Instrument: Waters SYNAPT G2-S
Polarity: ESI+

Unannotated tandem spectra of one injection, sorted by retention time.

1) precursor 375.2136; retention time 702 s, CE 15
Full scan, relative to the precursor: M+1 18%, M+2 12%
<pre>
<139.0973, 785>
<175.1287, 642>
<222.1450, 999>
<260.2327, 535>
<261.0486, 606>
<277.1416, 535>
<284.3003, 892>
<292.2012, 642>
<307.2197, 606>
<312.3256, 928>
</pre>

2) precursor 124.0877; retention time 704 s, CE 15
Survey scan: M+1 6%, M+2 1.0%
<pre>
<101.0873, 666>
<112.1331, 484>
<114.0851, 454>
<115.9626, 545>
<124.0848, 999>
</pre>

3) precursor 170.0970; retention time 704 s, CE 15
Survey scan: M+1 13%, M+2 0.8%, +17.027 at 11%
<pre>
<105.0460, 105>
<114.8422, 112>
<117.0587, 250>
<117.8768, 175>
<120.0825, 181>
<128.9647, 213>
<130.0423, 117>
<144.0912, 101>
<152.0611, 372>
<153.0724, 96>
<157.0881, 96>
<158.0827, 96>
<158.0933, 101>
<170.0986, 999>
</pre>

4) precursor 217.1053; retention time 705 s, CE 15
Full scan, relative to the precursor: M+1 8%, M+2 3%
<pre>
<116.0638, 455>
<120.0835, 294>
<132.0838, 382>
<137.0965, 338>
<138.1014, 485>
<145.0756, 588>
<149.1046, 279>
<152.0184, 632>
<176.1056, 341>
<176.1425, 294>
<176.9622, 999>
<177.0145, 323>
<185.8078, 500>
<217.1072, 735>
</pre>

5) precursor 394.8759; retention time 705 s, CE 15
<pre>
<134.0959, 634>
<147.0797, 560>
<193.0321, 975>
<322.2556, 390>
<341.0393, 658>
<347.0873, 341>
<356.1814, 999>
<372.6760, 707>
</pre>

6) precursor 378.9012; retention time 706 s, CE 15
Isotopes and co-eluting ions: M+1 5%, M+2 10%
<pre>
<107.0242, 683>
<119.1593, 519>
<130.0621, 999>
<169.0553, 631>
<183.1011, 894>
<279.1530, 368>
<301.9651, 710>
<306.1419, 841>
<323.3169, 500>
<337.1415, 605>
<339.1957, 421>
</pre>

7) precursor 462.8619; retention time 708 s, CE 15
<pre>
<122.9266, 999>
<174.9365, 518>
<181.1272, 464>
<186.9137, 464>
<191.0057, 410>
<203.0668, 339>
<325.2133, 428>
<337.3136, 482>
<337.7363, 428>
<339.0724, 339>
<379.9132, 660>
<392.2272, 464>
<413.0028, 339>
<442.9586, 410>
</pre>

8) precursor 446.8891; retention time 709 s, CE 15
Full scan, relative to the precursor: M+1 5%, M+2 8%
<pre>
<106.9519, 635>
<115.8426, 442>
<158.9669, 999>
<178.2080, 382>
<242.9264, 572>
<283.2643, 339>
<289.8673, 848>
<298.2447, 318>
<340.0809, 742>
<350.1908, 551>
<376.2634, 339>
<405.1702, 572>
<415.6685, 509>
<436.8042, 615>
</pre>

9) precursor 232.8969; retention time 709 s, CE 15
<pre>
<109.0784, 636>
<134.0984, 878>
<136.8829, 484>
<147.0939, 503>
<148.1161, 787>
<160.0889, 605>
<167.0906, 726>
<184.0786, 454>
<188.1204, 999>
<189.1260, 454>
<191.1542, 908>
<193.1336, 515>
<218.0916, 636>
</pre>

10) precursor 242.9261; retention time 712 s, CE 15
<pre>
<101.0197, 539>
<109.0380, 761>
<124.9586, 587>
<144.8151, 646>
<147.0648, 809>
<178.0337, 539>
<184.1162, 571>
<190.0317, 999>
<201.0759, 396>
<202.8839, 714>
<204.1651, 444>
<212.0863, 396>
<220.1291, 682>
<227.0955, 602>
</pre>

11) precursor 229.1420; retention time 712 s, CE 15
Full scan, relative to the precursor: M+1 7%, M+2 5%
<pre>
<107.0649, 486>
<120.0797, 421>
<124.0891, 999>
<142.0881, 350>
<148.0895, 386>
<150.0563, 350>
<160.0899, 438>
<162.0902, 981>
<172.9247, 421>
<173.1315, 438>
<189.1236, 787>
<202.1575, 561>
<222.9012, 350>
<225.0828, 456>
</pre>

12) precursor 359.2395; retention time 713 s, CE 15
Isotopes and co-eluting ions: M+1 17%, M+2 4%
<pre>
<191.0725, 58>
<193.8651, 31>
<225.1008, 60>
<231.1491, 39>
<247.1169, 85>
<255.0681, 76>
<265.7646, 37>
<291.1597, 62>
<293.2907, 35>
<305.1573, 31>
<319.2220, 50>
<326.0258, 43>
<333.1559, 76>
<359.2405, 999>
</pre>

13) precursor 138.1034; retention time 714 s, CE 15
<pre>
<105.0704, 999>
</pre>

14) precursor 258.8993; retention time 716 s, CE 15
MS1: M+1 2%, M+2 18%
<pre>
<109.0868, 999>
<123.1519, 380>
<134.9725, 480>
<136.0899, 460>
<146.9903, 519>
<152.1141, 799>
<158.0931, 500>
<168.1157, 539>
<189.0687, 599>
<190.1514, 559>
<195.1041, 859>
<201.1116, 400>
<236.0671, 779>
<250.8831, 460>
</pre>

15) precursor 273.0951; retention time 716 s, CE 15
<pre>
<119.0858, 590>
<130.9343, 636>
<135.0907, 340>
<143.0714, 409>
<148.0633, 340>
<149.1097, 976>
<154.0613, 340>
<171.1186, 500>
<176.0823, 454>
<186.1112, 431>
<230.7668, 454>
<258.8721, 999>
<267.0367, 386>
<273.0943, 693>
</pre>

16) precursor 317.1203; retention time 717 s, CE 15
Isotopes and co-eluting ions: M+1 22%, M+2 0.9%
<pre>
<106.0405, 772>
<126.0975, 288>
<148.1064, 726>
<162.9964, 242>
<201.0666, 288>
<227.0195, 439>
<228.9151, 379>
<238.1092, 484>
<287.1151, 227>
<290.2245, 439>
<317.1243, 999>
</pre>

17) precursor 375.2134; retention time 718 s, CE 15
<pre>
<160.0739, 612>
<171.0901, 483>
<175.0342, 999>
<205.0969, 709>
<255.2320, 838>
<302.1762, 935>
<339.1971, 483>
<375.2106, 377>
</pre>

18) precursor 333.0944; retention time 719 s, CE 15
<pre>
<111.9013, 314>
<115.9319, 245>
<119.0873, 510>
<146.0248, 295>
<157.0950, 275>
<164.8997, 306>
<197.9150, 469>
<216.9545, 275>
<224.9498, 683>
<261.9889, 357>
<278.1452, 999>
<281.9587, 265>
<288.8105, 347>
<306.9186, 347>
</pre>

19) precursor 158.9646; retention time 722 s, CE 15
<pre>
<105.0437, 752>
<118.0643, 500>
<120.0818, 866>
<142.0693, 999>
<147.0832, 828>
<147.0944, 733>
<157.0867, 759>
</pre>

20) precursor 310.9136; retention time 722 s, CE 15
<pre>
<236.1191, 642>
<253.1422, 999>
</pre>

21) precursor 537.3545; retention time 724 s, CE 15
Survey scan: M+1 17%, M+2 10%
<pre>
<112.9000, 644>
<159.9207, 866>
<193.0134, 733>
<198.9926, 621>
<201.0524, 755>
<221.0850, 799>
<271.7120, 821>
<282.2784, 932>
<324.8185, 999>
<417.0358, 666>
<423.9844, 599>
<486.4834, 644>
<495.3102, 866>
<501.4591, 710>
</pre>

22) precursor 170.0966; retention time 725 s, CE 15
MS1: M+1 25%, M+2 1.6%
<pre>
<112.1142, 165>
<115.0588, 120>
<144.0831, 525>
<157.0904, 218>
<168.0816, 224>
<170.1005, 999>
</pre>

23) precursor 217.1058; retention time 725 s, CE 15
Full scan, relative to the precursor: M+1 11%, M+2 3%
<pre>
<123.0795, 593>
<134.0731, 812>
<135.0911, 749>
<135.1165, 500>
<138.1168, 556>
<142.0679, 999>
<143.0713, 624>
<144.0599, 749>
<148.0891, 718>
<156.0550, 500>
<156.0841, 593>
<159.8019, 812>
<189.0503, 593>
</pre>

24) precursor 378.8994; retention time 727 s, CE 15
<pre>
<118.0401, 404>
<159.0183, 500>
<185.2198, 404>
<246.2244, 701>
<248.2394, 392>
<248.9653, 999>
<251.1564, 428>
<258.0928, 369>
<260.1580, 500>
<261.9143, 488>
<276.1749, 595>
<322.0553, 476>
<333.1164, 380>
<339.9760, 392>
</pre>

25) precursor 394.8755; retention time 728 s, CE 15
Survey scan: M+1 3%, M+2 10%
<pre>
<134.0983, 246>
<215.0681, 369>
<224.2047, 353>
<244.1010, 246>
<313.8369, 446>
<326.2983, 277>
<349.2056, 599>
<357.1500, 338>
<363.0115, 999>
<379.9179, 215>
</pre>

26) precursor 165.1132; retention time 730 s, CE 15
<pre>
<106.0642, 432>
<121.0923, 835>
<124.0782, 560>
<125.0834, 756>
<126.0261, 999>
<136.0847, 891>
<149.0791, 486>
<149.1085, 378>
<150.0788, 378>
</pre>

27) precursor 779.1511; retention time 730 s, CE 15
<pre>
<122.9269, 209>
<248.8755, 200>
<249.0068, 252>
<274.8788, 339>
<283.0532, 217>
<301.8219, 261>
<389.0949, 200>
<434.7326, 217>
<613.4932, 287>
<726.6343, 278>
<727.6765, 235>
<775.4025, 209>
<779.1439, 999>
<779.1566, 880>
</pre>

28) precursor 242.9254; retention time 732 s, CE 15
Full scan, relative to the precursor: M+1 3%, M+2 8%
<pre>
<102.0577, 472>
<114.9582, 721>
<129.0694, 999>
<131.8404, 694>
<132.0800, 444>
<157.0921, 638>
<169.0776, 777>
<172.0985, 666>
<174.9935, 555>
<198.1006, 916>
<205.0468, 638>
<215.0631, 472>
<226.1136, 465>
<238.9634, 527>
</pre>

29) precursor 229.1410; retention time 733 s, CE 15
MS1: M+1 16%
<pre>
<132.0834, 415>
<132.1052, 306>
<145.0808, 393>
<147.1016, 961>
<148.0395, 721>
<148.0884, 328>
<158.0827, 481>
<159.0679, 306>
<173.1049, 371>
<187.1229, 415>
<189.1108, 656>
<189.1420, 415>
<205.1121, 415>
<229.1402, 999>
</pre>

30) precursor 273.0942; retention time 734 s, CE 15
<pre>
<149.0971, 305>
<150.1029, 305>
<159.1078, 222>
<172.1121, 999>
<177.0933, 264>
<184.1131, 305>
<270.8745, 208>
</pre>

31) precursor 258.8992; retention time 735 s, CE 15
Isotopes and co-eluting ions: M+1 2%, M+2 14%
<pre>
<114.8993, 350>
<122.0586, 366>
<136.1002, 350>
<139.9644, 378>
<140.0679, 366>
<179.1207, 381>
<191.1117, 383>
<193.9125, 516>
<207.9486, 450>
<221.0794, 999>
<231.1353, 383>
<244.2452, 366>
<247.8181, 383>
<254.8068, 450>
</pre>

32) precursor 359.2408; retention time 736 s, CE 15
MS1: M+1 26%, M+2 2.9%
<pre>
<117.0713, 82>
<147.0784, 132>
<172.0034, 250>
<187.0785, 100>
<187.9434, 83>
<258.1454, 73>
<286.7492, 94>
<305.6702, 170>
<313.0672, 90>
<313.1986, 83>
<325.2370, 87>
<329.9360, 80>
<345.3486, 225>
<359.2420, 999>
</pre>

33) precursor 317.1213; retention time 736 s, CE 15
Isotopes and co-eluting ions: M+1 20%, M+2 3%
<pre>
<109.0919, 627>
<173.0553, 511>
<179.0325, 534>
<203.1265, 441>
<221.0933, 441>
<222.1221, 511>
<241.0764, 415>
<245.8533, 372>
<260.2040, 441>
<262.7996, 418>
<272.7938, 441>
<302.1927, 604>
<302.2554, 465>
<317.1218, 999>
</pre>

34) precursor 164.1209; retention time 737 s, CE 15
<pre>
<109.0778, 570>
<115.1002, 599>
<121.0899, 501>
<124.0878, 913>
<134.0970, 999>
<135.0928, 571>
<147.0937, 942>
<148.1134, 799>
<149.1058, 514>
<150.0235, 885>
</pre>

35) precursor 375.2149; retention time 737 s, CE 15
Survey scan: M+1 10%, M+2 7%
<pre>
<127.1117, 451>
<226.8783, 451>
<244.9707, 999>
<251.1537, 644>
<262.7978, 774>
<279.0890, 612>
<302.7401, 451>
<319.1759, 741>
<320.1396, 644>
<354.2239, 548>
</pre>

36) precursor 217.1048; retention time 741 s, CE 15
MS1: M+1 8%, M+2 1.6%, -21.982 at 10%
<pre>
<103.0533, 410>
<108.0821, 328>
<117.0571, 308>
<121.0746, 917>
<122.0741, 442>
<128.0460, 442>
<128.0644, 360>
<136.0210, 410>
<143.0739, 410>
<150.1123, 426>
<176.1199, 328>
<201.1062, 311>
<202.0919, 328>
<217.1068, 999>
</pre>

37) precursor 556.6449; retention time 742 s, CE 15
<pre>
<368.7122, 340>
<414.9555, 779>
<422.8863, 999>
<430.1346, 360>
<462.2743, 400>
<485.8954, 500>
<491.2199, 420>
<541.4134, 340>
</pre>

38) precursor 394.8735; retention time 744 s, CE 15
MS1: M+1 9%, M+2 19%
<pre>
<107.9575, 617>
<117.1327, 646>
<154.0431, 705>
<161.8451, 881>
<180.9294, 735>
<239.7438, 588>
<270.1663, 558>
<288.9709, 676>
<320.7084, 646>
<336.0219, 940>
<338.1640, 911>
<341.0001, 705>
<365.3654, 999>
<383.3344, 588>
</pre>

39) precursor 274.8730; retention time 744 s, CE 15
<pre>
<109.0760, 641>
<128.0137, 486>
<128.0633, 341>
<173.0526, 503>
<174.1105, 434>
<176.0786, 780>
<177.0872, 399>
<186.1206, 330>
<192.1353, 364>
<196.0190, 451>
<201.0451, 871>
<201.0504, 999>
<246.0322, 468>
<262.1004, 520>
</pre>

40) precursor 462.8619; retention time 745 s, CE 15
<pre>
<122.9222, 298>
<122.9266, 999>
<124.9195, 244>
<158.9634, 312>
<158.9682, 282>
<174.9376, 208>
<233.0126, 208>
<276.0538, 350>
<311.0787, 208>
<406.7816, 208>
<413.2072, 182>
<425.2984, 298>
<435.6598, 298>
<446.0966, 195>
</pre>

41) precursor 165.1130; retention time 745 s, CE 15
<pre>
<110.0844, 395>
<121.0763, 749>
<122.0982, 666>
<123.0657, 500>
<126.0400, 999>
<126.0456, 312>
<135.0945, 395>
<150.1135, 479>
<152.0603, 312>
<165.1167, 557>
</pre>

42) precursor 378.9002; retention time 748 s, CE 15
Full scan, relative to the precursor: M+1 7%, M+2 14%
<pre>
<223.9057, 666>
<237.0510, 703>
<340.9396, 999>
<341.0242, 592>
</pre>

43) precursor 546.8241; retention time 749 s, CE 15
<pre>
<122.9259, 999>
<125.1301, 230>
<139.0788, 338>
<160.8973, 230>
<203.9984, 230>
<206.8883, 292>
<270.2404, 400>
<270.2592, 353>
<272.8677, 246>
<345.1576, 230>
<511.3149, 353>
</pre>

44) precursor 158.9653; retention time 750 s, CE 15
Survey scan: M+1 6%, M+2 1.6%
<pre>
<104.0526, 254>
<105.0669, 999>
<119.0617, 238>
<143.0713, 824>
<147.1016, 333>
</pre>

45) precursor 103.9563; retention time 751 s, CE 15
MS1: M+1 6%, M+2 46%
<pre>
<100.2859, 999>
</pre>

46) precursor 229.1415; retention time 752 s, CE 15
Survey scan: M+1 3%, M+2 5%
<pre>
<109.0617, 444>
<138.8620, 370>
<143.0745, 370>
<148.0866, 420>
<172.0909, 426>
<176.1266, 999>
<186.0923, 666>
<189.1408, 351>
<200.0228, 796>
<200.0915, 444>
<213.1430, 500>
<215.0873, 407>
<226.1593, 537>
<229.1384, 389>
</pre>

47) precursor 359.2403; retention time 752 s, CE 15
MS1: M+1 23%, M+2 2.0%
<pre>
<131.0885, 52>
<181.0952, 31>
<236.0756, 40>
<249.0820, 48>
<273.9374, 38>
<293.8373, 35>
<315.1371, 31>
<344.2934, 33>
<359.2419, 999>
</pre>

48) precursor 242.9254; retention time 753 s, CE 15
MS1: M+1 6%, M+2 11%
<pre>
<107.0613, 845>
<109.0778, 325>
<109.1030, 999>
<121.0754, 480>
<124.0879, 288>
<160.0921, 615>
<161.1224, 538>
<164.1395, 307>
<183.0895, 864>
<186.0928, 749>
<209.0791, 423>
<211.0598, 269>
<211.1251, 788>
<213.0568, 596>
</pre>

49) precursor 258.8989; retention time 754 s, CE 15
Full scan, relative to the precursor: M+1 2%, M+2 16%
<pre>
<121.0922, 868>
<150.1042, 815>
<158.0556, 552>
<160.0680, 999>
<162.0893, 600>
<175.1276, 736>
<178.0632, 631>
<184.1130, 762>
<189.1392, 605>
<191.0663, 680>
<191.9907, 579>
<202.1164, 683>
<215.1611, 552>
<223.1655, 814>
</pre>

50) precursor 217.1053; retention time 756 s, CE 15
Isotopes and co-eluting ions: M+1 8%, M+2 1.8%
<pre>
<110.0948, 442>
<120.0812, 672>
<127.0732, 365>
<132.0449, 442>
<146.9744, 711>
<148.0892, 365>
<149.0814, 327>
<161.0886, 327>
<161.1101, 903>
<163.1149, 458>
<173.1055, 999>
<189.1067, 403>
<204.1135, 269>
</pre>

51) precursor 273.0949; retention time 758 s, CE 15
<pre>
<103.1386, 483>
<130.0657, 451>
<152.1413, 677>
<160.0893, 999>
<162.1029, 741>
<172.1063, 578>
<173.1069, 580>
<185.1176, 677>
<197.1101, 645>
<217.1323, 451>
<220.0845, 741>
<228.0810, 935>
<231.0845, 838>
<246.1383, 838>
</pre>

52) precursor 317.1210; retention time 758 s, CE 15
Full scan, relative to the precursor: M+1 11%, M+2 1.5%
<pre>
<121.9104, 718>
<133.1017, 437>
<235.0944, 593>
<258.1240, 843>
<259.1189, 999>
<262.1328, 500>
<275.1728, 812>
<304.1387, 593>
<314.2200, 468>
<317.1245, 780>
</pre>

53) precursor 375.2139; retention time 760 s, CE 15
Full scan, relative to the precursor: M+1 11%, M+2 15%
<pre>
<157.1436, 666>
<161.1362, 523>
<170.1640, 428>
<262.7611, 619>
<277.3324, 809>
<313.0867, 452>
<322.3584, 571>
<325.9821, 833>
<327.3062, 476>
<328.1462, 761>
<356.7296, 738>
<356.8925, 928>
<359.0384, 619>
<375.2101, 999>
</pre>

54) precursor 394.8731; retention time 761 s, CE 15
<pre>
<115.0875, 768>
<122.9264, 999>
<164.1787, 246>
<178.9759, 246>
<190.1550, 303>
<206.7885, 400>
<210.1250, 446>
<211.9222, 230>
<251.1245, 230>
<268.9406, 492>
<320.3325, 400>
<349.2543, 307>
<370.8555, 538>
</pre>

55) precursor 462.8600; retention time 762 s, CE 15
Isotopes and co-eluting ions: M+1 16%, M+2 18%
<pre>
<122.9243, 999>
<124.9240, 529>
<184.9620, 188>
<209.0441, 176>
<289.2458, 223>
<290.3589, 176>
<301.9828, 364>
<302.1685, 176>
<435.0397, 317>
<446.1901, 176>
</pre>

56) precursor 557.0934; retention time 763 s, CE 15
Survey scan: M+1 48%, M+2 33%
<pre>
<180.0168, 54>
<180.8957, 54>
<202.1280, 82>
<214.1696, 53>
<240.9903, 53>
<250.7513, 105>
<270.3123, 53>
<278.3322, 61>
<298.1351, 60>
<374.0638, 79>
<472.4523, 62>
<499.8730, 57>
<546.0547, 54>
<557.0927, 999>
</pre>

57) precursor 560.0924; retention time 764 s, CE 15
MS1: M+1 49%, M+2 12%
<pre>
<186.9708, 377>
<190.9098, 557>
<220.1264, 688>
<255.2319, 393>
<310.1391, 492>
<379.1386, 999>
<491.3546, 443>
<496.1235, 344>
<502.3276, 377>
<528.5815, 475>
<534.9240, 901>
<546.9934, 524>
<552.3479, 524>
<560.0932, 612>
</pre>

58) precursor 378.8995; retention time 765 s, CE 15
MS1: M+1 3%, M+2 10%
<pre>
<122.0918, 714>
<171.0615, 970>
<184.8829, 428>
<187.9205, 714>
<250.9519, 885>
<269.7232, 999>
<282.1494, 742>
<306.1224, 570>
<351.0580, 656>
</pre>

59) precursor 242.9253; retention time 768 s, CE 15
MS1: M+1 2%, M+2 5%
<pre>
<115.0042, 400>
<126.9133, 386>
<151.9989, 546>
<158.0714, 426>
<163.0980, 546>
<178.1231, 626>
<186.0662, 519>
<188.8492, 506>
<200.1172, 440>
<201.0820, 999>
<202.0719, 466>
<218.7602, 426>
<221.2823, 466>
<236.9609, 373>
</pre>

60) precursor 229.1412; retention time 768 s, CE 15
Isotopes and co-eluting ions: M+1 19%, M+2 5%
<pre>
<102.0122, 384>
<109.0843, 379>
<112.9049, 365>
<122.0971, 480>
<133.0754, 423>
<136.1181, 711>
<145.0728, 513>
<146.0866, 999>
<149.0858, 519>
<160.0744, 845>
<175.1022, 365>
<188.1162, 403>
<191.9146, 500>
<202.8492, 423>
</pre>
